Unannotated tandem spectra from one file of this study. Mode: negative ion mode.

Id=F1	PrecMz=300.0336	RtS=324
(300.034, 100%)

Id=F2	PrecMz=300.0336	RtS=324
(300.034, 100%)
(258.077, 12%)
(285.011, 2%)
(123.045, 2%)

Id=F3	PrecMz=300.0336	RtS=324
(300.034, 100%)
(258.078, 12%)

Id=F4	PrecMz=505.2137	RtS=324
(300.034, 100%)
(505.214, 22%)
(301.037, 16%)

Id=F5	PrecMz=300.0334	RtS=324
(300.033, 100%)
(258.077, 41%)
(123.045, 9%)

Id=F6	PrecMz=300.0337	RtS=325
(300.034, 100%)
(258.077, 12%)

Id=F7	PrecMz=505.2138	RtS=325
(505.215, 100%)
(436.143, 24%)

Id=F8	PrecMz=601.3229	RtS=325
(601.323, 100%)

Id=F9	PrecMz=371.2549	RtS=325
(115.088, 100%)
(371.255, 79%)
(102.056, 76%)
(215.104, 18%)
(201.088, 15%)

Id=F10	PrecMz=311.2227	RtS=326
(311.223, 100%)
(293.212, 15%)

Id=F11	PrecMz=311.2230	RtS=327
(311.223, 100%)
(293.213, 11%)

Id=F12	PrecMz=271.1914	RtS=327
(271.191, 100%)

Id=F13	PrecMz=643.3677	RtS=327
(61.988, 100%)
(643.368, 28%)
(580.372, 5%)

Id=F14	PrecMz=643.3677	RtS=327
(61.988, 100%)
(643.367, 26%)
(580.372, 5%)

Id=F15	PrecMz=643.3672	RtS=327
(61.988, 100%)

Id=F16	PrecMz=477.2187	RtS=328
(477.219, 100%)
(407.140, 5%)
(392.154, 4%)

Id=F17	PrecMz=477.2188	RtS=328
(477.219, 100%)
(407.139, 5%)
(392.154, 4%)

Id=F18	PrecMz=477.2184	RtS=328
(477.218, 100%)

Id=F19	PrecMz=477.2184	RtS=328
(477.218, 100%)
(407.139, 9%)
(116.051, 8%)

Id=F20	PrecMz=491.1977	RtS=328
(491.198, 100%)
(447.208, 23%)

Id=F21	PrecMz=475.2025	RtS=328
(437.151, 100%)
(475.202, 41%)
(438.154, 30%)
(439.157, 5%)

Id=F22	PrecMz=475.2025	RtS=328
(475.204, 100%)
(363.114, 10%)
(116.051, 8%)

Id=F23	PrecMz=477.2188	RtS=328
(477.219, 100%)
(407.140, 5%)
(392.154, 4%)

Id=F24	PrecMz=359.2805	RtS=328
(359.281, 100%)

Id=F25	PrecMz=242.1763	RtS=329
(242.176, 100%)

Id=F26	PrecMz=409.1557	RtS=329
(409.156, 100%)

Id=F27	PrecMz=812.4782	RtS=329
(812.478, 100%)

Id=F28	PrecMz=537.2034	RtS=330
(537.203, 100%)

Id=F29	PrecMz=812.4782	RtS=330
(812.480, 100%)
(296.198, 10%)
(424.257, 5%)
(694.453, 5%)
(270.219, 4%)
(113.036, 4%)
(794.469, 3%)
(269.187, 3%)

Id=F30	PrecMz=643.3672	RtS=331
(61.988, 100%)
(643.368, 33%)
(580.372, 5%)

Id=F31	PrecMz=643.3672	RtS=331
(61.988, 100%)
(643.368, 31%)
(580.372, 5%)

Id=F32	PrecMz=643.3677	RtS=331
(61.988, 100%)
(643.368, 33%)
(580.373, 4%)

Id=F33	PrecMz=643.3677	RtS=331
(61.988, 100%)
(643.368, 26%)
(580.373, 5%)

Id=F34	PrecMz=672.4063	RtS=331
(670.404, 100%)
(672.406, 75%)
(624.398, 48%)
(625.402, 18%)

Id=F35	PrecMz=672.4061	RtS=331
(140.005, 100%)
(156.000, 35%)
(628.294, 26%)

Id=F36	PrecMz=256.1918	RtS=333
(214.181, 100%)
(256.192, 79%)

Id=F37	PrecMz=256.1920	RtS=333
(256.192, 100%)

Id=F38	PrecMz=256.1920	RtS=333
(256.192, 100%)
(214.182, 87%)

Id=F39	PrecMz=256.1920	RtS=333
(256.192, 100%)
(214.182, 86%)

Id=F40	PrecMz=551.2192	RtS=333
(551.219, 100%)

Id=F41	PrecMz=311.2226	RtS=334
(311.223, 100%)
(293.213, 16%)
(171.103, 9%)

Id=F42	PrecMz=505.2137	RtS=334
(505.214, 100%)

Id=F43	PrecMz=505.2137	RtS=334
(505.215, 100%)
(377.093, 15%)

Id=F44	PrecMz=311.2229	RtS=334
(311.223, 100%)
(293.213, 12%)
(171.103, 7%)

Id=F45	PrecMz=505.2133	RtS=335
(505.214, 100%)
(349.098, 25%)

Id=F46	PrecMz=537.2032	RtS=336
(537.190, 100%)

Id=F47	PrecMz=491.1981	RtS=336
(491.197, 100%)
(422.127, 15%)

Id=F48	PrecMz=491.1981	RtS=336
(491.197, 100%)
(422.128, 15%)

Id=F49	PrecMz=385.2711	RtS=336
(385.271, 100%)

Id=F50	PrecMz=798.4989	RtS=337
(798.499, 100%)

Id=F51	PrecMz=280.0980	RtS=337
(280.098, 100%)
(208.113, 31%)

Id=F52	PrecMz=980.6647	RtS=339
(385.271, 100%)
(129.103, 84%)
(116.072, 33%)

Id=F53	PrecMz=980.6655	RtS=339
(980.665, 100%)

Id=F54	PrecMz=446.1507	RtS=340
(446.151, 100%)

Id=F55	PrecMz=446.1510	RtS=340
(446.152, 100%)
(377.081, 19%)
(349.086, 9%)
(418.157, 2%)
(414.126, 2%)

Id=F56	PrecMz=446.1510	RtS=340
(446.152, 100%)
(377.081, 20%)
(349.086, 9%)
(414.125, 2%)
(418.156, 2%)

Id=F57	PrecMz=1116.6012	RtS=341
(521.208, 100%)
(522.211, 34%)
(1116.602, 24%)

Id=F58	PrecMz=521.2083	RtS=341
(521.208, 100%)

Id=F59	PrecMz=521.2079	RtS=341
(521.208, 100%)

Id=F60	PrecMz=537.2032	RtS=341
(451.130, 100%)
